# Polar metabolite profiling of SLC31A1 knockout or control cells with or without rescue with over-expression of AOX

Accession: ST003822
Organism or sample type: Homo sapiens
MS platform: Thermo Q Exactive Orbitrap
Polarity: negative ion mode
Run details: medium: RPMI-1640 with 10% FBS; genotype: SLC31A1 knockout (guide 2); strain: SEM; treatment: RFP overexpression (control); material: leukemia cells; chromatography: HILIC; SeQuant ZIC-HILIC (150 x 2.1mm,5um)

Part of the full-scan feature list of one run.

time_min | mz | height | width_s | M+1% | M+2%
9.22 | 460.079 | 3.7e5 | 15 | - | -
9.22 | 324.066 | 3.1e5 | 31 | - | -
9.22 | 130.015 | 2.9e5 | 28 | - | -
9.22 | 321.083 | 2.0e5 | 33 | - | -
9.22 | 256.236 | 1.7e5 | 9 | - | -
9.22 | 360.026 | 1.2e5 | 9 | - | -
9.22 | 593.119 | 1.1e5 | 31 | - | -
9.22 | 327.034 | 1.0e5 | 21 | - | -
9.22 | 243.015 | 1.0e5 | 4 | - | -
9.22 | 241.036 | 9.3e4 | 4 | - | -
9.22 | 551.068 | 8.7e4 | 33 | - | -
9.22 | 243.063 | 8.6e4 | 4 | - | -
9.22 | 537.112 | 8.5e4 | 6 | - | -
9.22 | 521.117 | 8.3e4 | 4 | - | -
9.22 | 288.045 | 7.6e4 | 10 | - | -
9.22 | 490.073 | 7.6e4 | 24 | - | -
9.25 | 71.014 | 1.1e6 | 12 | - | -
9.25 | 161.009 | 6.0e5 | 77 | - | -
9.25 | 175.001 | 4.4e5 | 10 | - | -
9.25 | 251.041 | 3.7e5 | 25 | - | -
9.25 | 187.025 | 3.5e5 | 13 | - | -
9.25 | 331.032 | 3.0e5 | 12 | - | -
9.25 | 381.049 | 2.3e5 | 4 | - | -
9.25 | 389.073 | 2.0e5 | 4 | - | -
9.25 | 279.061 | 2.0e5 | 34 | - | -
9.25 | 112.999 | 1.5e5 | 33 | - | -
9.25 | 254.991 | 1.4e5 | 9 | - | -
9.25 | 319.068 | 1.4e5 | 4 | - | -
9.25 | 232.946 | 1.1e5 | 7 | - | -
9.25 | 427.075 | 1.1e5 | 13 | - | -
9.25 | 387.067 | 1.1e5 | 5 | - | -
9.25 | 481.083 | 1.1e5 | 22 | - | -
9.25 | 259.985 | 1.0e5 | 4 | - | -
9.25 | 488.073 | 1.0e5 | 13 | - | -
9.25 | 375.018 | 8.1e4 | 9 | - | -
9.25 | 380.053 | 7.1e4 | 4 | - | -
9.27 | 293.052 | 5.4e5 | 25 | 16 | -
9.27 | 76.970 | 5.2e5 | 130 | - | -
9.27 | 175.049 | 5.2e5 | 4 | - | -
9.27 | 98.967 | 4.3e5 | 61 | - | -
9.27 | 197.007 | 4.1e5 | 22 | - | -
9.27 | 203.020 | 2.3e5 | 27 | - | -
9.27 | 170.010 | 2.2e5 | 25 | - | -
9.27 | 349.079 | 1.8e5 | 14 | - | -
9.27 | 175.315 | 1.7e5 | 6 | - | -
9.27 | 129.031 | 1.2e5 | 19 | - | -
9.27 | 409.011 | 1.0e5 | 13 | - | -
9.27 | 410.028 | 9.4e4 | 16 | - | -
9.27 | 232.046 | 9.3e4 | 4 | - | -
9.27 | 348.046 | 9.0e4 | 3 | - | -
9.27 | 381.982 | 8.3e4 | 19 | - | -
9.27 | 471.101 | 8.2e4 | 4 | - | -
9.27 | 428.953 | 7.5e4 | 22 | - | -
9.27 | 407.044 | 7.3e4 | 4 | - | -
9.30 | 349.042 | 3.5e5 | 28 | - | -
9.30 | 467.106 | 3.0e5 | 15 | - | -
9.30 | 126.020 | 2.7e5 | 24 | - | -
9.30 | 265.020 | 1.8e5 | 13 | - | -
9.30 | 499.095 | 1.5e5 | 10 | 14 | -
9.30 | 149.046 | 1.4e5 | 6 | - | -
9.30 | 227.202 | 1.3e5 | 12 | - | -
9.30 | 479.084 | 1.2e5 | 4 | - | -
9.30 | 319.080 | 1.1e5 | 14 | - | -
9.30 | 396.068 | 8.2e4 | 4 | - | -
9.30 | 371.063 | 8.0e4 | 7 | - | -
9.30 | 226.036 | 7.0e4 | 4 | - | -
9.32 | 112.988 | 1.3e6 | 7 | - | -
9.32 | 389.035 | 1.8e5 | 21 | - | -
9.32 | 366.069 | 1.8e5 | 21 | - | -
9.32 | 246.023 | 1.5e5 | 7 | - | -
9.32 | 121.041 | 1.3e5 | 27 | - | -
9.32 | 118.030 | 1.1e5 | 16 | - | -
9.32 | 275.014 | 9.6e4 | 4 | - | -
9.32 | 252.044 | 9.3e4 | 6 | - | -
9.32 | 601.127 | 9.0e4 | 4 | - | -
9.32 | 246.034 | 8.5e4 | 4 | - | -
9.32 | 471.026 | 7.0e4 | 4 | - | -
9.32 | 403.053 | 6.6e4 | 3 | - | -
9.35 | 295.068 | 3.8e5 | 37 | 26 | -
9.35 | 148.994 | 2.5e5 | 55 | - | -
9.35 | 200.998 | 2.0e5 | 36 | - | -
9.35 | 96.977 | 2.0e5 | 150 | - | -
9.35 | 515.088 | 1.1e5 | 13 | - | -
9.35 | 259.985 | 1.0e5 | 4 | - | -
9.35 | 392.064 | 1.0e5 | 6 | - | -
9.35 | 278.003 | 8.7e4 | 4 | - | -
9.35 | 237.062 | 8.3e4 | 4 | - | -
9.35 | 459.059 | 7.7e4 | 4 | - | -
9.35 | 350.976 | 6.7e4 | 6 | - | -
9.37 | 363.058 | 3.1e5 | 15 | 15 | -
9.37 | 152.060 | 1.1e6 | 12 | - | -
9.37 | 218.031 | 1.1e6 | 58 | - | -
9.37 | 102.056 | 8.8e5 | 13 | - | -
9.37 | 74.025 | 5.8e5 | 19 | - | -
9.37 | 213.982 | 4.9e5 | 40 | - | -
9.37 | 104.035 | 4.5e5 | 13 | - | -
9.37 | 405.068 | 3.7e5 | 24 | - | -
9.37 | 344.061 | 3.2e5 | 9 | - | -
9.37 | 273.025 | 2.1e5 | 16 | - | -
9.37 | 345.083 | 2.1e5 | 13 | - | -
9.37 | 535.027 | 1.8e5 | 16 | - | -
9.37 | 108.042 | 1.7e5 | 12 | - | -
9.37 | 361.041 | 1.3e5 | 12 | - | -
9.37 | 189.004 | 1.3e5 | 9 | - | -
9.37 | 279.072 | 1.2e5 | 28 | - | -
9.37 | 355.052 | 1.1e5 | 19 | - | -
9.37 | 129.092 | 9.9e4 | 6 | - | -
9.37 | 164.989 | 9.6e4 | 7 | - | -
9.37 | 609.116 | 8.8e4 | 12 | - | -
9.37 | 243.051 | 8.7e4 | 4 | - | -
9.37 | 399.080 | 8.3e4 | 4 | - | -
9.37 | 325.067 | 7.8e4 | 30 | - | -
9.39 | 278.999 | 1.9e5 | 24 | - | -
9.40 | 168.028 | 4.2e5 | 12 | - | -
9.40 | 377.073 | 2.7e5 | 16 | - | -
9.40 | 171.030 | 2.0e5 | 37 | - | -
9.40 | 143.035 | 1.5e5 | 22 | - | -
9.40 | 390.081 | 1.4e5 | 9 | - | -
9.40 | 215.020 | 1.3e5 | 9 | - | -
9.40 | 426.098 | 1.0e5 | 4 | - | -
9.40 | 497.078 | 8.8e4 | 21 | - | -
9.40 | 315.082 | 8.6e4 | 9 | - | -
9.40 | 390.998 | 6.8e4 | 4 | - | -
9.42 | 426.956 | 7.2e5 | 20 | - | -
9.42 | 229.036 | 2.4e5 | 15 | - | -
9.42 | 175.033 | 1.4e6 | 9 | - | -
9.42 | 261.073 | 2.5e5 | 12 | - | -
9.42 | 164.028 | 1.4e5 | 12 | - | -
9.42 | 88.012 | 1.2e5 | 7 | - | -
9.42 | 286.920 | 1.2e5 | 64 | - | -
9.42 | 303.053 | 1.0e5 | 4 | - | -
9.42 | 382.064 | 9.6e4 | 4 | - | -
9.42 | 223.028 | 7.3e4 | 4 | - | -
9.42 | 536.030 | 6.9e4 | 4 | - | -
9.42 | 535.127 | 6.8e4 | 7 | - | -
9.45 | 121.030 | 6.2e5 | 379 | - | -
9.45 | 153.031 | 1.7e5 | 46 | - | -
9.45 | 183.030 | 1.7e5 | 13 | - | -
9.45 | 114.020 | 1.7e5 | 37 | - | -
9.45 | 381.105 | 1.7e5 | 36 | - | -
9.45 | 149.046 | 1.6e5 | 7 | - | -
9.45 | 102.020 | 1.5e5 | 28 | - | -
9.45 | 144.030 | 1.4e5 | 18 | - | -
9.45 | 157.087 | 1.0e5 | 9 | - | -
9.45 | 143.072 | 1.0e5 | 10 | - | -
9.45 | 465.091 | 9.7e4 | 12 | - | -
9.45 | 369.003 | 7.9e4 | 12 | - | -
9.45 | 123.057 | 7.8e4 | 6 | - | -
9.45 | 262.057 | 7.7e4 | 19 | - | -
9.45 | 387.068 | 7.2e4 | 12 | - | -
9.47 | 214.049 | 1.1e6 | 13 | - | -
9.47 | 534.123 | 4.4e5 | 7 | - | -
9.47 | 130.051 | 4.2e5 | 27 | - | -
9.47 | 100.040 | 3.2e5 | 82 | - | -
9.47 | 477.070 | 3.0e5 | 21 | - | -
9.47 | 160.025 | 2.2e5 | 24 | - | -
9.47 | 185.969 | 1.8e5 | 13 | - | -
9.47 | 171.139 | 1.8e5 | 74 | - | -
9.47 | 211.025 | 1.5e5 | 9 | - | -
9.47 | 161.046 | 1.3e5 | 10 | - | -
9.47 | 112.004 | 1.3e5 | 9 | - | -
9.47 | 350.074 | 1.3e5 | 4 | - | -
9.47 | 114.056 | 1.2e5 | 10 | - | -
9.47 | 427.959 | 1.2e5 | 25 | - | -
9.47 | 276.073 | 1.0e5 | 12 | - | -
9.47 | 505.144 | 1.0e5 | 6 | - | -
9.47 | 185.987 | 9.7e4 | 19 | - | -
9.47 | 229.959 | 9.5e4 | 21 | - | -
9.47 | 241.036 | 9.2e4 | 16 | - | -
9.47 | 402.105 | 8.6e4 | 10 | - | -
9.47 | 241.218 | 7.9e4 | 4 | - | -
9.47 | 447.060 | 6.9e4 | 4 | - | -
9.49 | 329.113 | 1.8e5 | 9 | - | -
9.49 | 242.176 | 8.2e4 | 15 | - | -
9.50 | 201.041 | 2.9e5 | 31 | - | -
9.50 | 225.065 | 2.1e5 | 13 | - | -
9.50 | 401.017 | 1.8e5 | 12 | - | -
9.50 | 227.961 | 1.8e5 | 20 | - | -
9.50 | 197.977 | 1.7e5 | 7 | - | -
9.50 | 358.092 | 1.7e5 | 9 | - | -
9.50 | 181.015 | 1.2e5 | 6 | - | -
9.50 | 88.040 | 1.1e5 | 24 | - | -
9.50 | 237.125 | 1.1e5 | 20 | - | -
9.50 | 733.188 | 1.0e5 | 9 | - | -
9.50 | 156.996 | 9.6e4 | 13 | - | -
9.50 | 319.067 | 8.7e4 | 16 | - | -
9.50 | 146.094 | 8.7e4 | 6 | - | -
9.50 | 231.015 | 8.3e4 | 9 | - | -
9.50 | 273.073 | 7.1e4 | 4 | - | -
9.52 | 78.959 | 7.4e5 | 7 | - | -
9.52 | 122.985 | 4.3e5 | 13 | - | -
9.52 | 550.118 | 4.3e5 | 10 | 19 | 5
9.52 | 154.028 | 3.1e5 | 13 | - | -
9.52 | 178.992 | 2.7e5 | 87 | - | -
9.52 | 218.036 | 2.6e5 | 13 | - | -
9.52 | 95.962 | 2.1e5 | 12 | - | -
9.52 | 275.093 | 7.6e4 | 4 | - | -
9.54 | 283.067 | 1.3e5 | 19 | - | -
9.54 | 168.043 | 1.2e6 | 15 | - | -
9.54 | 374.087 | 6.7e5 | 13 | - | -
9.54 | 175.018 | 4.1e5 | 9 | - | -
9.54 | 152.012 | 3.5e5 | 12 | - | -
9.54 | 205.036 | 3.2e5 | 15 | - | -
9.54 | 242.080 | 2.2e5 | 12 | - | -
9.54 | 197.996 | 1.8e5 | 10 | - | -
9.54 | 431.078 | 1.7e5 | 22 | - | -
9.54 | 118.999 | 1.7e5 | 15 | - | -
9.54 | 280.036 | 1.6e5 | 7 | - | -
9.54 | 167.035 | 1.3e5 | 13 | - | -
9.54 | 228.065 | 1.3e5 | 12 | - | -
9.54 | 135.986 | 1.3e5 | 25 | - | -
9.54 | 220.033 | 1.2e5 | 10 | - | -
9.54 | 118.051 | 9.7e4 | 10 | - | -
9.54 | 185.112 | 9.6e4 | 9 | - | -
9.54 | 417.068 | 8.4e4 | 7 | - | -
9.54 | 255.015 | 7.7e4 | 9 | - | -
9.54 | 521.115 | 7.4e4 | 4 | - | -
9.54 | 223.029 | 7.4e4 | 4 | - | -
9.57 | 137.041 | 8.7e5 | 10 | - | -
9.57 | 132.030 | 5.6e5 | 10 | - | -
9.57 | 155.035 | 1.2e5 | 34 | - | -
9.57 | 77.013 | 1.2e5 | 6 | - | -
9.57 | 345.047 | 9.8e4 | 6 | - | -
9.57 | 432.083 | 9.5e4 | 27 | - | -
9.57 | 286.051 | 8.5e4 | 6 | - | -
9.57 | 140.035 | 8.4e4 | 7 | - | -
9.57 | 154.048 | 7.9e4 | 12 | - | -
9.59 | 307.065 | 9.3e5 | 12 | 10 | 7
9.59 | 257.982 | 5.3e5 | 3 | 10 | -
9.59 | 686.126 | 5.2e5 | 12 | 28 | 18
9.59 | 566.115 | 3.8e5 | 17 | - | -
9.59 | 76.012 | 2.9e5 | 10 | - | -
9.59 | 135.057 | 2.7e5 | 40 | - | -
9.59 | 393.068 | 2.7e5 | 22 | - | -
9.59 | 213.002 | 2.3e5 | 10 | - | -
9.59 | 174.964 | 1.5e5 | 9 | - | -
9.59 | 568.130 | 1.1e5 | 19 | - | -
9.59 | 375.090 | 9.7e4 | 12 | - | -
9.59 | 689.129 | 9.4e4 | 12 | - | -
9.59 | 749.185 | 9.1e4 | 10 | - | -
9.61 | 433.083 | 1.7e5 | 22 | - | -
9.62 | 251.024 | 3.4e5 | 10 | 30 | -
9.62 | 98.025 | 2.6e5 | 94 | - | -
9.62 | 433.080 | 2.4e5 | 30 | - | -
9.62 | 289.057 | 2.1e5 | 13 | - | -
9.62 | 331.049 | 2.0e5 | 13 | 8 | -
9.62 | 153.990 | 2.0e5 | 9 | - | -
9.62 | 154.003 | 2.0e5 | 10 | - | -
9.62 | 156.001 | 1.6e5 | 30 | - | -
9.62 | 207.051 | 1.6e5 | 31 | - | -
9.62 | 199.171 | 1.6e5 | 85 | - | -
9.62 | 475.067 | 1.2e5 | 26 | - | -
9.62 | 300.050 | 1.1e5 | 13 | - | -
9.62 | 161.036 | 1.1e5 | 21 | - | -
9.62 | 197.057 | 9.9e4 | 6 | - | -
9.62 | 154.994 | 9.5e4 | 16 | - | -
9.62 | 153.946 | 9.0e4 | 16 | - | -
9.62 | 439.111 | 7.5e4 | 24 | - | -
9.64 | 147.023 | 1.6e5 | 10 | - | -
9.64 | 197.977 | 1.5e5 | 13 | - | -
9.64 | 191.028 | 1.3e5 | 6 | - | -
9.64 | 280.983 | 8.1e4 | 6 | - | -
9.64 | 247.094 | 7.0e4 | 9 | - | -
9.66 | 275.041 | 1.4e6 | 29 | 12 | -
9.66 | 319.031 | 1.1e6 | 14 | 12 | -
9.66 | 249.062 | 5.0e5 | 18 | 12 | -
9.66 | 525.037 | 1.1e5 | 12 | - | -
9.66 | 494.084 | 7.8e4 | 18 | - | -
9.67 | 267.072 | 7.3e5 | 15 | 11 | -
9.67 | 335.043 | 4.8e5 | 4 | 15 | -
9.67 | 359.063 | 4.1e5 | 15 | 12 | -
9.67 | 291.084 | 3.5e5 | 12 | 15 | -
9.67 | 274.057 | 3.2e5 | 16 | - | -
9.67 | 495.080 | 2.6e5 | 18 | 23 | -
9.67 | 487.095 | 2.2e5 | 17 | - | -
9.67 | 405.087 | 2.2e5 | 8 | - | -
9.67 | 353.073 | 2.0e5 | 9 | - | -
9.67 | 546.099 | 1.8e5 | 10 | 27 | -
9.67 | 469.085 | 1.8e5 | 15 | 29 | -
9.67 | 189.052 | 1.4e5 | 40 | - | -
9.67 | 129.014 | 1.4e5 | 9 | - | -
9.67 | 383.064 | 1.3e5 | 6 | - | -
9.67 | 353.054 | 1.2e5 | 27 | - | -
9.67 | 362.042 | 1.1e5 | 5 | - | -
9.67 | 164.989 | 1.0e5 | 6 | - | -
9.67 | 476.072 | 1.0e5 | 21 | - | -
9.67 | 179.056 | 1.0e5 | 10 | - | -
9.67 | 124.994 | 9.9e4 | 7 | - | -
9.67 | 257.031 | 9.7e4 | 7 | - | -
9.67 | 354.074 | 9.2e4 | 10 | - | -
9.67 | 297.083 | 9.0e4 | 16 | - | -
9.67 | 483.079 | 9.0e4 | 12 | - | -
9.67 | 246.063 | 8.6e4 | 13 | - | -
9.67 | 394.070 | 8.4e4 | 21 | - | -
9.69 | 193.036 | 9.6e5 | 15 | - | -
9.69 | 675.074 | 2.7e5 | 7 | 29 | 11
9.69 | 96.009 | 2.1e5 | 36 | - | -
9.69 | 93.035 | 1.9e5 | 335 | - | -
9.69 | 129.056 | 1.5e5 | 39 | - | -
9.69 | 125.002 | 1.1e5 | 21 | - | -
9.69 | 312.086 | 6.7e4 | 15 | - | -
9.71 | 564.112 | 7.5e4 | 10 | - | -
9.72 | 221.030 | 2.7e5 | 12 | - | -
9.72 | 112.004 | 1.1e5 | 18 | - | -
9.72 | 90.028 | 1.0e5 | 9 | - | -
9.72 | 567.119 | 9.3e4 | 25 | - | -
9.72 | 429.089 | 9.1e4 | 9 | - | -
9.72 | 322.079 | 8.9e4 | 10 | - | -
9.72 | 164.035 | 7.0e4 | 7 | - | -
9.72 | 421.042 | 6.9e4 | 9 | - | -
9.74 | 395.084 | 2.9e5 | 22 | - | -
9.74 | 343.020 | 1.9e5 | 7 | - | -
9.74 | 377.054 | 7.7e4 | 18 | - | -
9.74 | 71.014 | 1.1e6 | 10 | - | -
9.74 | 219.051 | 6.2e5 | 13 | - | -
9.74 | 78.959 | 4.9e5 | 19 | - | -
9.74 | 147.024 | 4.1e5 | 12 | - | -
9.74 | 584.125 | 3.5e5 | 21 | 19 | 6
9.74 | 337.078 | 2.1e5 | 13 | - | -
9.74 | 602.135 | 2.1e5 | 12 | 13 | -
9.74 | 505.064 | 1.9e5 | 7 | - | -
9.74 | 529.085 | 1.7e5 | 16 | 20 | -
9.74 | 100.988 | 1.2e5 | 28 | - | -
9.74 | 361.040 | 1.1e5 | 21 | - | -
9.74 | 157.051 | 9.5e4 | 7 | - | -
9.74 | 219.034 | 9.0e4 | 7 | - | -
9.74 | 225.041 | 8.1e4 | 4 | - | -
9.74 | 130.087 | 7.9e4 | 6 | - | -
9.74 | 446.075 | 7.3e4 | 16 | - | -
9.74 | 397.100 | 7.1e4 | 21 | - | -
9.74 | 467.083 | 6.8e4 | 12 | - | -
9.76 | 395.064 | 2.4e5 | 10 | - | -
9.76 | 229.012 | 1.5e5 | 12 | - | -
9.76 | 413.058 | 9.7e4 | 12 | - | -
9.77 | 147.036 | 3.0e5 | 6 | - | -
9.77 | 439.053 | 1.0e5 | 10 | - | -
9.77 | 396.088 | 8.4e4 | 12 | - | -
9.77 | 385.016 | 8.0e4 | 10 | - | -
9.79 | 217.036 | 3.8e5 | 19 | - | -
9.79 | 228.052 | 3.7e5 | 17 | 13 | -
9.79 | 423.040 | 3.7e5 | 16 | - | -
9.79 | 129.024 | 3.5e5 | 21 | - | -
9.79 | 146.982 | 1.8e5 | 10 | - | -
9.79 | 523.074 | 1.7e5 | 20 | - | -
9.79 | 115.040 | 1.5e5 | 7 | - | -
9.79 | 405.029 | 1.5e5 | 27 | - | -
9.79 | 128.980 | 1.1e5 | 13 | - | -
9.79 | 411.079 | 1.1e5 | 9 | - | -
9.79 | 185.112 | 9.5e4 | 10 | - | -
9.79 | 114.056 | 7.8e4 | 6 | - | -
9.79 | 427.107 | 7.2e4 | 13 | - | -
9.79 | 583.117 | 6.9e4 | 7 | - | -
9.82 | 428.058 | 1.0e6 | 16 | 36 | -
9.82 | 403.063 | 4.3e5 | 14 | - | -
9.82 | 129.023 | 2.9e5 | 18 | - | -
9.82 | 598.038 | 1.9e5 | 8 | - | -
9.82 | 129.058 | 1.8e5 | 10 | - | -
9.82 | 801.120 | 1.4e5 | 9 | - | -
9.82 | 930.090 | 1.4e5 | 6 | - | -
9.82 | 158.925 | 1.3e5 | 9 | - | -
9.82 | 481.040 | 1.3e5 | 14 | - | -
9.82 | 599.020 | 1.3e5 | 7 | - | -
9.82 | 331.031 | 1.2e5 | 15 | - | -
9.82 | 103.040 | 1.2e5 | 13 | - | -
9.82 | 504.006 | 1.1e5 | 3 | - | -
9.82 | 102.020 | 1.1e5 | 7 | - | -
9.82 | 617.033 | 1.0e5 | 10 | - | -
9.82 | 248.078 | 9.0e4 | 9 | - | -
9.82 | 231.015 | 8.0e4 | 9 | - | -
9.82 | 436.055 | 8.0e4 | 4 | - | -
9.82 | 348.047 | 7.5e4 | 4 | - | -
9.82 | 493.120 | 7.3e4 | 4 | - | -
9.84 | 346.057 | 1.1e6 | 14 | - | -
9.84 | 112.988 | 7.7e5 | 6 | - | -
9.84 | 73.029 | 5.5e5 | 21 | - | -
9.84 | 177.041 | 3.5e5 | 15 | - | -
9.84 | 411.049 | 3.2e5 | 15 | 18 | -
9.84 | 447.991 | 2.5e5 | 15 | - | -
9.84 | 340.061 | 2.4e5 | 15 | - | -
9.84 | 201.982 | 2.0e5 | 71 | - | -
9.84 | 466.003 | 1.6e5 | 10 | 31 | 12
9.84 | 118.030 | 1.2e5 | 9 | - | -
9.84 | 329.052 | 1.1e5 | 13 | - | -
9.84 | 448.005 | 1.1e5 | 9 | - | -
9.84 | 658.038 | 1.1e5 | 13 | - | -
9.84 | 381.544 | 1.0e5 | 9 | - | -
9.84 | 345.083 | 1.0e5 | 12 | - | -
9.86 | 245.972 | 1.1e6 | 12 | 8 | 10
9.86 | 443.014 | 5.1e5 | 10 | 17 | 5
9.86 | 365.054 | 5.0e5 | 10 | 17 | -
9.86 | 347.043 | 4.1e5 | 10 | - | -
9.86 | 640.031 | 1.9e5 | 12 | 22 | 11
9.86 | 635.048 | 1.0e5 | 21 | 43 | -
9.87 | 323.029 | 9.3e5 | 12 | - | -
9.87 | 134.047 | 5.6e5 | 21 | - | -
9.87 | 425.004 | 4.1e5 | 13 | - | -
9.87 | 290.968 | 2.6e5 | 12 | - | -
9.87 | 208.047 | 2.6e5 | 16 | - | -
9.87 | 515.056 | 2.5e5 | 6 | - | -
9.87 | 102.028 | 2.1e5 | 31 | - | -
